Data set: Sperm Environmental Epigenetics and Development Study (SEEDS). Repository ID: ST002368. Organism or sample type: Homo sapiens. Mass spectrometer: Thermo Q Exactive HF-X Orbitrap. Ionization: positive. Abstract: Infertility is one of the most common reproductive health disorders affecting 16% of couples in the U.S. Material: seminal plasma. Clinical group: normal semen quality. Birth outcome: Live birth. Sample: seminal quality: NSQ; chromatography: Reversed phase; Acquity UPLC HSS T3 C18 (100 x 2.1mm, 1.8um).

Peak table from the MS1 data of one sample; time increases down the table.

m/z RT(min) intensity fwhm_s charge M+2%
362.8860 0.50 2.7e6 5 - -
572.8365 0.50 2.6e6 7 - -
467.0636 0.50 2.6e6 4 - -
184.9789 0.50 2.4e6 6 - -
280.8612 0.50 2.3e6 5 - -
474.8339 0.50 2.2e6 7 - -
129.0398 0.50 2.1e6 4 - -
177.0071 0.50 1.9e6 4 - -
288.9560 0.50 1.8e6 4 - -
91.9955 0.50 1.5e6 4 - -
218.1864 0.50 1.4e6 7 - -
134.9639 0.50 1.2e6 4 - -
172.9788 0.52 2.4e7 6 - -
138.9915 0.52 2.2e7 6 - -
198.9401 0.52 2.2e7 5 1 15
102.0093 0.52 2.1e7 5 - -
230.9663 0.52 2.1e7 5 1 15
217.9514 0.52 2.1e7 5 1 -
124.0148 0.52 1.9e7 5 1 -
240.8810 0.52 1.9e7 5 1 57
262.9233 0.52 1.8e7 5 - -
88.9526 0.52 1.7e7 5 - -
254.9327 0.52 1.6e7 5 - -
165.0245 0.52 1.6e7 5 1 15
166.9864 0.52 1.5e7 6 - -
256.0809 0.52 1.5e7 4 - -
89.9625 0.52 1.4e7 5 - -
124.9739 0.52 1.4e7 5 - -
174.9757 0.52 1.4e7 6 1 71
172.9424 0.52 1.4e7 6 - -
98.9420 0.52 1.3e7 6 - -
256.9297 0.52 1.3e7 5 - -
134.0355 0.52 1.1e7 5 - -
270.9103 0.52 1.1e7 5 - -
274.9054 0.52 9.3e6 5 - -
186.9580 0.52 8.5e6 5 - -
148.0147 0.52 8.3e6 5 - -
274.9403 0.52 7.9e6 5 - -
344.8755 0.52 7.9e6 5 - -
154.9318 0.52 7.8e6 5 - -
112.9576 0.52 7.7e6 6 - -
250.9387 0.52 7.2e6 5 - -
100.9389 0.52 7.0e6 6 - -
346.9084 0.52 6.9e6 5 - -
248.9767 0.52 6.5e6 5 - -
91.0241 0.52 6.0e6 5 - -
458.8560 0.52 5.9e6 5 - -
77.0084 0.52 5.6e6 5 - -
129.9350 0.52 5.6e6 5 - -
107.9731 0.52 5.5e6 5 - -
442.8785 0.52 5.3e6 5 - -
276.9390 0.52 5.3e6 4 - -
324.8695 0.52 5.2e6 5 - -
246.9438 0.52 5.2e6 5 - -
176.9380 0.52 5.2e6 6 - -
272.9072 0.52 5.0e6 5 - -
276.9021 0.52 5.0e6 5 - -
330.9309 0.52 4.7e6 5 - -
163.0452 0.52 4.7e6 5 - -
188.9549 0.52 4.7e6 6 - -
174.9915 0.52 4.3e6 7 - -
70.9798 0.52 4.2e6 5 - -
220.9435 0.52 3.9e6 5 - -
342.8800 0.52 3.9e6 5 - -
71.9520 0.52 3.8e6 5 - -
300.8687 0.52 3.6e6 5 - -
96.9627 0.52 3.4e6 6 - -
129.0034 0.52 3.3e6 5 - -
181.0020 0.52 3.2e6 5 - -
190.9537 0.52 3.2e6 6 - -
110.9603 0.52 3.2e6 5 - -
326.9025 0.52 3.1e6 4 - -
103.9781 0.52 3.0e6 5 - -
278.9011 0.52 2.9e6 5 - -
482.8230 0.52 2.9e6 4 - -
74.9754 0.52 2.8e6 4 - -
129.0146 0.52 2.8e6 5 - -
302.9360 0.52 2.6e6 5 - -
143.0913 0.52 2.5e6 5 - -
108.9263 0.52 1.9e6 5 - -
73.0135 0.52 1.9e6 5 - -
438.8500 0.52 1.9e6 4 - -
98.9596 0.52 1.8e6 6 - -
302.8672 0.52 1.8e6 5 - -
143.0017 0.52 1.8e6 5 - -
386.8524 0.52 1.7e6 4 - -
175.9405 0.52 9.8e5 6 - -
202.1914 0.54 1.6e7 5 1 -
131.0898 0.54 1.3e7 4 - -
243.1088 0.54 1.3e7 3 - -
129.1024 0.54 8.9e6 4 - -
102.9727 0.54 7.1e6 4 - -
262.1397 0.54 6.5e6 3 - -
204.1343 0.54 6.1e6 4 - -
184.1809 0.54 1.3e6 6 - -
272.9437 0.55 1.6e7 7 - -
288.9197 0.55 4.4e6 6 - -
312.8884 0.57 9.6e6 3 - -
168.1473 0.57 5.7e6 4 - -
314.8851 0.57 5.7e6 4 - -
